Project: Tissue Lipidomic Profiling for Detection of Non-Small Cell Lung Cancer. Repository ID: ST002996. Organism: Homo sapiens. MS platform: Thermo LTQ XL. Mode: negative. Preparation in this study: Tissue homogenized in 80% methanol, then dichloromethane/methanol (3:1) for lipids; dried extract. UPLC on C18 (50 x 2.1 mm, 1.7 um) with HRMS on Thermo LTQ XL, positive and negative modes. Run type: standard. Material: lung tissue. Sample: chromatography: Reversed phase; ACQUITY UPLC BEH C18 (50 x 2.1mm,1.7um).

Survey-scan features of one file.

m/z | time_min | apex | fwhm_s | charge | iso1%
136.998 | 6.99 | 1.3e5 | 199 | - | -
207.836 | 6.99 | 1.3e5 | 8 | - | -
146.937 | 6.99 | 1.3e5 | 6 | - | -
210.883 | 6.99 | 1.2e5 | 6 | - | -
195.810 | 6.99 | 1.0e5 | 6 | - | -
212.881 | 6.99 | 9.1e4 | 7 | - | -
224.894 | 6.99 | 8.3e4 | 6 | - | -
307.936 | 6.99 | 7.1e4 | 6 | - | -
289.012 | 6.99 | 6.7e4 | 6 | - | -
125.899 | 6.99 | 4.9e4 | 19 | - | -
208.976 | 6.99 | 4.9e4 | 6 | - | -
245.983 | 6.99 | 4.7e4 | 6 | - | -
228.798 | 6.99 | 4.0e4 | 12 | - | -
125.898 | 6.99 | 3.6e4 | 25 | - | -
223.797 | 6.99 | 2.5e4 | 6 | - | -
229.873 | 6.99 | 2.5e4 | 11 | - | -
160.841 | 7.01 | 2.2e5 | 6 | - | -
162.838 | 7.01 | 2.0e5 | 5 | - | -
231.931 | 7.01 | 1.5e5 | 7 | - | -
197.807 | 7.01 | 1.0e5 | 6 | - | -
187.941 | 7.01 | 8.0e4 | 7 | - | -
174.828 | 7.01 | 6.3e4 | 110 | - | -
219.844 | 7.01 | 4.5e4 | 10 | - | -
255.821 | 7.01 | 4.5e4 | 6 | - | -
257.818 | 7.01 | 4.4e4 | 7 | - | -
221.841 | 7.01 | 3.3e4 | 8 | - | -
171.833 | 7.01 | 2.9e4 | 20 | - | -
197.851 | 7.01 | 2.5e4 | 10 | - | -
112.984 | 7.07 | 2.1e6 | 10 | - | -
197.807 | 7.15 | 7.0e4 | 5 | - | -
195.810 | 7.15 | 4.3e4 | 7 | - | -
249.977 | 7.17 | 1.4e5 | 6 | - | -
215.867 | 7.17 | 7.1e4 | 5 | - | -
217.865 | 7.17 | 3.9e4 | 7 | - | -
112.984 | 7.23 | 2.2e6 | 19 | - | -
150.001 | 7.25 | 2.9e4 | 17 | - | -
124.998 | 7.27 | 1.0e6 | 6 | - | -
124.998 | 7.34 | 1.0e6 | 7 | - | -
121.028 | 7.36 | 1.6e5 | 92 | - | -
125.898 | 7.39 | 3.1e4 | 13 | - | -
112.984 | 7.44 | 2.1e6 | 9 | - | -
143.035 | 7.44 | 2.9e4 | 29 | - | -
174.828 | 7.46 | 5.0e4 | 41 | - | -
157.050 | 7.60 | 4.0e4 | 182 | - | -
124.998 | 7.66 | 1.0e6 | 6 | - | -
121.003 | 7.66 | 2.9e5 | 24 | - | -
124.998 | 7.76 | 1.0e6 | 17 | - | -
788.544 | 7.76 | 1.2e5 | 174 | - | -
135.030 | 7.76 | 1.0e5 | 25 | - | -
112.984 | 7.80 | 2.2e6 | 12 | - | -
673.480 | 7.80 | 3.5e4 | 182 | - | -
723.495 | 7.82 | 3.7e4 | 111 | - | -
125.898 | 7.84 | 2.5e4 | 19 | - | -
121.003 | 7.92 | 3.0e5 | 20 | - | -
112.984 | 8.00 | 2.3e6 | 5 | - | -
115.919 | 8.00 | 1.6e5 | 56 | - | -
132.866 | 8.04 | 2.4e5 | 20 | - | -
160.841 | 8.04 | 1.3e5 | 5 | - | -
162.838 | 8.04 | 1.3e5 | 5 | - | -
789.547 | 8.04 | 6.5e4 | 138 | - | -
197.807 | 8.04 | 4.8e4 | 6 | - | -
164.835 | 8.04 | 3.3e4 | 13 | - | -
195.810 | 8.04 | 3.1e4 | 8 | - | -
125.899 | 8.04 | 2.8e4 | 14 | - | -
125.899 | 8.14 | 4.0e4 | 5 | - | -
119.023 | 8.16 | 8.5e4 | 493 | - | -
143.035 | 8.18 | 2.5e4 | 17 | - | -
121.003 | 8.20 | 3.1e5 | 25 | - | -
115.919 | 8.24 | 1.5e5 | 55 | - | -
112.984 | 8.30 | 2.3e6 | 19 | - | -
124.998 | 8.30 | 1.1e6 | 14 | - | -
119.006 | 8.30 | 5.8e4 | 54 | - | -
190.887 | 8.30 | 3.5e4 | 249 | - | -
136.014 | 8.32 | 9.3e4 | 108 | - | -
132.866 | 8.34 | 2.5e5 | 15 | - | -
249.977 | 8.34 | 2.2e5 | 5 | - | -
235.925 | 8.34 | 1.3e5 | 5 | - | -
231.931 | 8.34 | 1.1e5 | 5 | - | -
187.941 | 8.34 | 7.4e4 | 5 | - | -
197.807 | 8.34 | 6.3e4 | 6 | - | -
207.836 | 8.34 | 6.0e4 | 5 | - | -
215.867 | 8.34 | 4.9e4 | 6 | - | -
112.984 | 8.38 | 2.2e6 | 17 | - | -
125.899 | 8.40 | 2.5e4 | 11 | - | -
136.014 | 8.54 | 9.1e4 | 18 | - | -
174.828 | 8.56 | 5.9e4 | 110 | - | -
132.866 | 8.58 | 3.6e5 | 5 | - | -
249.977 | 8.58 | 2.8e5 | 5 | - | -
235.925 | 8.58 | 2.1e5 | 5 | - | -
134.863 | 8.58 | 2.0e5 | 5 | - | -
231.931 | 8.58 | 1.6e5 | 5 | - | -
187.941 | 8.58 | 1.2e5 | 5 | - | -
136.862 | 8.58 | 1.0e5 | 6 | - | -
160.841 | 8.58 | 9.8e4 | 6 | - | -
162.838 | 8.58 | 9.6e4 | 6 | - | -
215.867 | 8.58 | 8.9e4 | 5 | - | -
205.839 | 8.58 | 8.4e4 | 5 | - | -
207.836 | 8.58 | 7.4e4 | 5 | - | -
197.807 | 8.58 | 6.1e4 | 5 | - | -
217.864 | 8.58 | 5.2e4 | 5 | - | -
229.920 | 8.58 | 5.1e4 | 7 | - | -
210.883 | 8.58 | 5.1e4 | 6 | - | -
219.844 | 8.58 | 4.4e4 | 6 | - | -
125.872 | 8.58 | 4.1e4 | 7 | - | -
195.810 | 8.58 | 4.0e4 | 7 | - | -
212.881 | 8.58 | 3.6e4 | 8 | - | -
122.893 | 8.58 | 3.6e4 | 6 | - | -
164.835 | 8.58 | 3.5e4 | 4 | - | -
124.998 | 8.60 | 1.0e6 | 8 | - | -
112.984 | 8.74 | 2.3e6 | 11 | - | -
255.821 | 8.74 | 3.2e4 | 23 | - | -
164.835 | 8.74 | 3.1e4 | 6 | - | -
699.497 | 8.76 | 2.9e4 | 88 | - | -
145.014 | 8.82 | 2.5e4 | 38 | - | -
112.984 | 8.84 | 2.2e6 | 7 | - | -
126.903 | 8.88 | 1.6e5 | 87 | - | -
136.014 | 8.92 | 9.1e4 | 20 | - | -
116.024 | 8.93 | 1.0e5 | 263 | - | -
124.998 | 9.01 | 1.1e6 | 13 | - | -
136.014 | 9.01 | 8.4e4 | 6 | - | -
135.030 | 9.07 | 1.1e5 | 54 | - | -
137.023 | 9.13 | 8.5e4 | 67 | - | -
141.019 | 9.13 | 5.3e4 | 222 | - | -
112.984 | 9.19 | 2.1e6 | 18 | - | -
124.998 | 9.21 | 1.1e6 | 12 | - | -
136.014 | 9.23 | 9.9e4 | 19 | - | -
143.035 | 9.27 | 2.6e4 | 11 | - | -
132.866 | 9.29 | 2.0e5 | 18 | - | -
160.841 | 9.29 | 1.2e5 | 5 | - | -
162.838 | 9.29 | 1.2e5 | 5 | - | -
205.839 | 9.29 | 4.1e4 | 6 | - | -
197.807 | 9.29 | 3.7e4 | 10 | - | -
125.899 | 9.31 | 2.9e4 | 20 | - | -
115.919 | 9.35 | 1.5e5 | 27 | - | -
143.035 | 9.37 | 2.8e4 | 14 | - | -
135.030 | 9.47 | 1.1e5 | 25 | - | -
112.984 | 9.49 | 2.1e6 | 6 | - | -
124.998 | 9.49 | 1.1e6 | 15 | - | -
128.966 | 9.49 | 1.5e5 | 165 | - | -
137.023 | 9.51 | 8.1e4 | 77 | - | -
132.866 | 9.55 | 1.2e5 | 18 | - | -
135.030 | 9.55 | 1.0e5 | 14 | - | -
125.899 | 9.61 | 2.6e4 | 12 | - | -
124.998 | 9.67 | 1.0e6 | 6 | - | -
136.014 | 9.67 | 9.2e4 | 21 | - | -
115.919 | 9.69 | 1.6e5 | 80 | - | -
174.828 | 9.73 | 4.8e4 | 8 | - | -
135.030 | 9.79 | 1.0e5 | 37 | - | -
136.014 | 9.81 | 9.7e4 | 25 | - | -
132.866 | 9.83 | 1.7e5 | 11 | - | -
225.012 | 9.83 | 1.1e5 | 829 | - | -
150.001 | 9.83 | 3.0e4 | 60 | - | -
143.035 | 9.83 | 2.5e4 | 20 | - | -
112.984 | 9.87 | 2.3e6 | 25 | - | -
124.998 | 9.87 | 1.0e6 | 12 | - | -
157.050 | 9.87 | 4.2e4 | 119 | - | -
128.966 | 9.93 | 1.6e5 | 141 | 1 | 11
112.984 | 10.01 | 2.0e6 | 6 | - | -
249.977 | 10.05 | 7.2e5 | 7 | - | -
235.925 | 10.05 | 5.6e5 | 7 | - | -
239.948 | 10.05 | 2.7e5 | 8 | - | -
225.896 | 10.05 | 2.4e5 | 10 | - | -
307.936 | 10.05 | 4.3e4 | 14 | - | -
125.898 | 10.05 | 2.7e4 | 17 | - | -
124.998 | 10.07 | 1.0e6 | 11 | - | -
132.866 | 10.09 | 5.1e5 | 7 | - | -
134.863 | 10.09 | 2.8e5 | 8 | - | -
231.931 | 10.09 | 2.1e5 | 7 | - | -
136.862 | 10.09 | 1.4e5 | 8 | - | -
187.941 | 10.09 | 1.3e5 | 7 | - | -
162.838 | 10.09 | 1.2e5 | 12 | - | -
197.807 | 10.09 | 1.2e5 | 5 | - | -
160.841 | 10.09 | 1.2e5 | 12 | - | -
205.839 | 10.09 | 1.0e5 | 7 | - | -
207.836 | 10.09 | 9.1e4 | 11 | - | -
195.810 | 10.09 | 8.5e4 | 5 | - | -
210.883 | 10.09 | 6.5e4 | 11 | - | -
857.674 | 10.09 | 5.8e4 | 6 | - | -
257.818 | 10.09 | 5.5e4 | 13 | - | -
199.804 | 10.09 | 5.1e4 | 10 | - | -
164.835 | 10.09 | 4.9e4 | 12 | - | -
219.844 | 10.09 | 4.8e4 | 13 | - | -
157.862 | 10.09 | 4.5e4 | 12 | - | -
187.860 | 10.09 | 3.7e4 | 5 | - | -
209.833 | 10.09 | 3.5e4 | 6 | - | -
126.879 | 10.09 | 2.8e4 | 7 | - | -
161.848 | 10.09 | 2.8e4 | 8 | - | -
215.867 | 10.11 | 1.5e5 | 8 | - | -
217.865 | 10.11 | 1.1e5 | 10 | - | -
125.872 | 10.11 | 7.4e4 | 12 | - | -
289.011 | 10.11 | 4.1e4 | 23 | - | -
112.984 | 10.21 | 2.2e6 | 14 | - | -
136.014 | 10.23 | 9.4e4 | 23 | - | -
306.937 | 10.25 | 8.9e4 | 684 | - | -
112.984 | 10.31 | 2.2e6 | 14 | - | -
124.998 | 10.31 | 1.1e6 | 12 | - | -
249.977 | 10.33 | 1.9e5 | 5 | - | -
235.925 | 10.33 | 1.4e5 | 5 | - | -
205.839 | 10.33 | 9.9e4 | 5 | - | -
215.867 | 10.33 | 9.0e4 | 5 | - | -
239.949 | 10.33 | 7.4e4 | 6 | - | -
195.810 | 10.33 | 6.4e4 | 7 | - | -
174.828 | 10.33 | 5.6e4 | 100 | - | -
217.865 | 10.33 | 5.5e4 | 5 | - | -
255.821 | 10.33 | 5.2e4 | 6 | - | -
132.866 | 10.34 | 2.1e5 | 10 | - | -
207.836 | 10.34 | 9.9e4 | 7 | - | -
197.807 | 10.34 | 8.8e4 | 5 | - | -
229.920 | 10.34 | 5.3e4 | 5 | - | -
125.872 | 10.34 | 5.0e4 | 7 | - | -
122.893 | 10.34 | 4.9e4 | 6 | - | -
231.917 | 10.34 | 3.8e4 | 5 | - | -
221.841 | 10.34 | 3.6e4 | 10 | - | -
127.869 | 10.34 | 3.6e4 | 4 | - | -
150.001 | 10.48 | 2.7e4 | 49 | - | -
125.899 | 10.60 | 2.7e4 | 21 | - | -
112.984 | 10.62 | 2.1e6 | 10 | - | -
124.998 | 10.62 | 1.2e6 | 20 | - | -
132.866 | 10.66 | 1.3e5 | 12 | - | -
137.023 | 10.76 | 8.7e4 | 14 | - | -
132.866 | 10.78 | 1.0e5 | 7 | - | -
112.984 | 10.82 | 2.2e6 | 11 | - | -
136.998 | 10.82 | 1.1e5 | 26 | - | -
124.998 | 10.84 | 1.1e6 | 15 | - | -
112.984 | 10.88 | 2.2e6 | 6 | - | -
132.866 | 10.90 | 1.7e5 | 7 | - | -
231.931 | 10.90 | 1.1e5 | 11 | - | -
187.941 | 10.92 | 5.8e4 | 10 | - | -
255.821 | 10.92 | 4.6e4 | 10 | - | -
257.818 | 10.92 | 4.6e4 | 11 | - | -
132.866 | 10.98 | 2.8e5 | 6 | - | -
249.977 | 10.98 | 2.2e5 | 5 | - | -
162.838 | 10.98 | 2.0e5 | 5 | - | -
160.841 | 10.98 | 1.9e5 | 5 | - | -
274.959 | 10.98 | 1.8e5 | 8 | - | -
134.863 | 10.98 | 1.8e5 | 7 | - | -
235.925 | 10.98 | 1.8e5 | 5 | - | -
246.964 | 10.98 | 1.5e5 | 11 | - | -
207.836 | 10.98 | 1.1e5 | 5 | - | -
239.948 | 10.98 | 1.1e5 | 4 | - | -
205.839 | 10.98 | 1.0e5 | 5 | - | -
225.896 | 10.98 | 9.5e4 | 5 | - | -
215.867 | 10.98 | 9.3e4 | 5 | - | -
136.862 | 10.98 | 9.1e4 | 8 | - | -
164.835 | 10.98 | 6.8e4 | 5 | - | -
217.865 | 10.98 | 6.3e4 | 6 | - | -
125.872 | 10.98 | 6.3e4 | 5 | - | -
289.011 | 10.98 | 5.8e4 | 7 | - | -
195.810 | 10.98 | 5.6e4 | 10 | - | -
210.883 | 10.98 | 5.3e4 | 5 | - | -
229.920 | 10.98 | 5.1e4 | 5 | - | -
307.936 | 10.98 | 5.0e4 | 6 | - | -
208.976 | 10.98 | 4.1e4 | 8 | - | -
122.893 | 10.98 | 4.0e4 | 10 | - | -
157.862 | 10.98 | 3.5e4 | 6 | - | -
212.881 | 10.98 | 3.3e4 | 10 | - | -
163.907 | 10.98 | 3.2e4 | 11 | - | -
262.768 | 10.98 | 3.0e4 | 23 | - | -
221.841 | 10.98 | 2.9e4 | 27 | - | -
229.873 | 10.98 | 2.8e4 | 6 | - | -
209.833 | 10.98 | 2.8e4 | 8 | - | -
125.899 | 11.00 | 2.7e4 | 21 | - | -
112.984 | 11.06 | 2.2e6 | 11 | - | -
124.998 | 11.06 | 1.1e6 | 10 | - | -
143.034 | 11.14 | 2.5e4 | 17 | - | -
235.925 | 11.18 | 8.6e4 | 5 | - | -
150.001 | 11.18 | 2.8e4 | 29 | - | -
112.984 | 11.20 | 2.1e6 | 6 | - | -
124.998 | 11.20 | 1.0e6 | 14 | - | -
121.003 | 11.20 | 3.1e5 | 48 | - | -
164.009 | 11.20 | 8.1e4 | 257 | - | -
112.984 | 11.40 | 2.1e6 | 6 | - | -
132.866 | 11.44 | 1.0e5 | 13 | - | -
137.023 | 11.44 | 8.1e4 | 67 | - | -
125.898 | 11.50 | 2.8e4 | 27 | - | -
125.898 | 11.56 | 2.9e4 | 21 | - | -
174.828 | 11.58 | 3.8e4 | 8 | - | -
124.998 | 11.64 | 1.0e6 | 17 | - | -
132.866 | 11.68 | 1.1e5 | 11 | - | -
112.984 | 11.71 | 2.2e6 | 19 | - | -
143.035 | 11.73 | 2.5e4 | 14 | - | -
132.866 | 11.75 | 1.2e5 | 19 | - | -
115.919 | 11.79 | 1.6e5 | 122 | - | -
125.899 | 11.93 | 2.8e4 | 18 | - | -
112.984 | 11.95 | 2.2e6 | 11 | - | -
124.998 | 11.95 | 1.1e6 | 21 | - | -
121.003 | 11.97 | 3.0e5 | 36 | - | -
271.006 | 12.03 | 5.1e4 | 622 | - | -
174.828 | 12.03 | 5.1e4 | 58 | - | -
112.984 | 12.07 | 2.2e6 | 6 | - | -
124.998 | 12.07 | 1.1e6 | 6 | - | -
150.001 | 12.07 | 3.0e4 | 62 | - | -
128.966 | 12.11 | 1.6e5 | 42 | - | -
136.998 | 12.11 | 1.2e5 | 80 | - | -
116.024 | 12.13 | 9.6e4 | 56 | - | -
124.998 | 12.15 | 1.0e6 | 12 | - | -
143.035 | 12.15 | 2.6e4 | 23 | - | -
132.866 | 12.17 | 1.5e5 | 24 | - | -
205.839 | 12.17 | 4.8e4 | 5 | - | -
197.807 | 12.17 | 3.1e4 | 14 | - | -
125.899 | 12.23 | 2.9e4 | 20 | - | -
157.050 | 12.35 | 3.9e4 | 129 | - | -
124.998 | 12.43 | 1.1e6 | 10 | - | -
132.866 | 12.47 | 1.3e5 | 7 | - | -
112.984 | 12.49 | 2.2e6 | 16 | - | -
137.023 | 12.51 | 8.1e4 | 56 | - | -
124.998 | 12.57 | 1.1e6 | 18 | - | -
112.984 | 12.71 | 2.1e6 | 7 | - | -
132.866 | 12.73 | 1.0e5 | 10 | - | -
112.984 | 12.83 | 2.1e6 | 7 | - | -
124.998 | 12.83 | 1.1e6 | 14 | - | -
136.998 | 12.83 | 1.1e5 | 15 | - | -
116.024 | 12.83 | 9.4e4 | 125 | - | -
128.966 | 12.85 | 1.6e5 | 297 | - | -
132.866 | 12.85 | 1.3e5 | 12 | - | -
143.034 | 12.85 | 2.6e4 | 14 | - | -
163.025 | 12.91 | 2.9e4 | 36 | - | -
119.006 | 12.97 | 5.5e4 | 332 | - | -
299.001 | 13.05 | 5.0e4 | 719 | - | -
136.998 | 13.07 | 1.0e5 | 89 | - | -
125.899 | 13.07 | 2.7e4 | 11 | - | -
112.984 | 13.18 | 2.4e6 | 18 | - | -
143.035 | 13.26 | 2.6e4 | 11 | - | -
124.998 | 13.28 | 8.9e5 | 7 | - | -
135.030 | 13.30 | 1.1e5 | 50 | - | -
112.984 | 13.34 | 2.8e6 | 6 | - | -
124.998 | 13.34 | 9.2e5 | 8 | - | -
174.828 | 13.36 | 4.6e4 | 52 | - | -
845.609 | 13.42 | 6.9e4 | 22 | 1 | 34
403.264 | 13.42 | 2.8e4 | 25 | - | -
112.984 | 13.44 | 2.7e6 | 7 | - | -
573.319 | 13.44 | 1.0e5 | 20 | - | -
705.576 | 13.46 | 2.7e4 | 30 | - | -
844.606 | 13.50 | 1.2e5 | 27 | - | -
574.322 | 13.50 | 3.7e4 | 24 | - | -
870.622 | 13.52 | 4.2e4 | 34 | 1 | 61
700.907 | 13.52 | 3.2e4 | 76 | - | -
129.018 | 13.54 | 5.0e4 | 854 | - | -
115.919 | 13.56 | 2.3e5 | 45 | - | -
813.470 | 13.56 | 3.8e4 | 27 | 1 | 58
366.939 | 13.56 | 3.2e4 | 27 | - | -
112.984 | 13.58 | 3.1e6 | 7 | - | -
124.998 | 13.58 | 1.1e6 | 9 | - | -
698.910 | 13.58 | 8.0e4 | 182 | - | -
723.495 | 13.58 | 6.2e4 | 41 | - | -
699.476 | 13.58 | 3.8e4 | 9 | 1 | 53
674.484 | 13.58 | 3.0e4 | 44 | - | -
529.368 | 13.58 | 2.7e4 | 32 | - | -
266.951 | 13.58 | 2.6e4 | 37 | - | -
383.316 | 13.58 | 2.5e4 | 31 | - | -
788.544 | 13.60 | 2.5e5 | 45 | - | -
459.326 | 13.60 | 1.5e5 | 21 | 1 | 37
146.964 | 13.60 | 1.2e5 | 848 | - | -
505.331 | 13.60 | 1.1e5 | 25 | 1 | 37
136.014 | 13.60 | 1.0e5 | 259 | - | -
342.052 | 13.60 | 6.4e4 | 20 | - | -
396.948 | 13.60 | 6.3e4 | 12 | - | -
745.483 | 13.60 | 4.1e4 | 26 | - | -
600.499 | 13.60 | 4.1e4 | 17 | - | -
746.486 | 13.60 | 3.5e4 | 12 | - | -
929.472 | 13.60 | 3.1e4 | 39 | - | -
163.025 | 13.60 | 3.1e4 | 20 | - | -
231.983 | 13.60 | 2.6e4 | 17 | - | -
152.977 | 13.62 | 4.1e5 | 13 | - | -
260.973 | 13.62 | 3.1e5 | 14 | 1 | 9
249.963 | 13.62 | 2.9e5 | 14 | 1 | 21
376.085 | 13.62 | 1.4e5 | 82 | - | -
248.973 | 13.62 | 8.4e4 | 15 | - | -
158.977 | 13.62 | 6.3e4 | 177 | - | -
702.515 | 13.62 | 5.9e4 | 64 | 1 | 39
134.893 | 13.62 | 5.5e4 | 80 | - | -
423.326 | 13.62 | 5.5e4 | 30 | 1 | 39
286.026 | 13.62 | 5.1e4 | 15 | - | -
196.027 | 13.62 | 4.8e4 | 9 | - | -
248.946 | 13.62 | 4.7e4 | 15 | - | -
757.504 | 13.62 | 4.2e4 | 9 | - | -
152.009 | 13.62 | 3.7e4 | 13 | - | -
671.465 | 13.62 | 3.2e4 | 41 | - | -
171.030 | 13.62 | 2.5e4 | 45 | - | -
525.231 | 13.62 | 2.5e4 | 13 | - | -
520.909 | 13.64 | 1.7e5 | 12 | 1 | 12
121.028 | 13.64 | 1.6e5 | 118 | 1 | 10
144.026 | 13.64 | 1.2e5 | 631 | - | -
112.998 | 13.64 | 3.7e4 | 138 | - | -
385.938 | 13.64 | 3.7e4 | 13 | - | -
193.029 | 13.64 | 3.6e4 | 46 | - | -
816.575 | 13.64 | 3.1e4 | 35 | - | -
271.990 | 13.64 | 2.5e4 | 17 | - | -
114.988 | 13.64 | 2.5e4 | 128 | - | -
810.527 | 13.66 | 4.6e4 | 38 | - | -
310.931 | 13.66 | 3.3e4 | 53 | - | -
222.027 | 13.66 | 2.8e4 | 50 | - | -
677.544 | 13.66 | 2.5e4 | 53 | - | -
137.023 | 13.68 | 9.6e4 | 69 | - | -
725.510 | 13.68 | 3.1e4 | 20 | - | -
468.135 | 13.68 | 3.1e4 | 99 | - | -
735.454 | 13.68 | 2.6e4 | 34 | - | -
135.030 | 13.70 | 1.3e5 | 66 | - | -
812.542 | 13.72 | 2.6e4 | 35 | - | -
648.469 | 13.72 | 2.5e4 | 43 | - | -
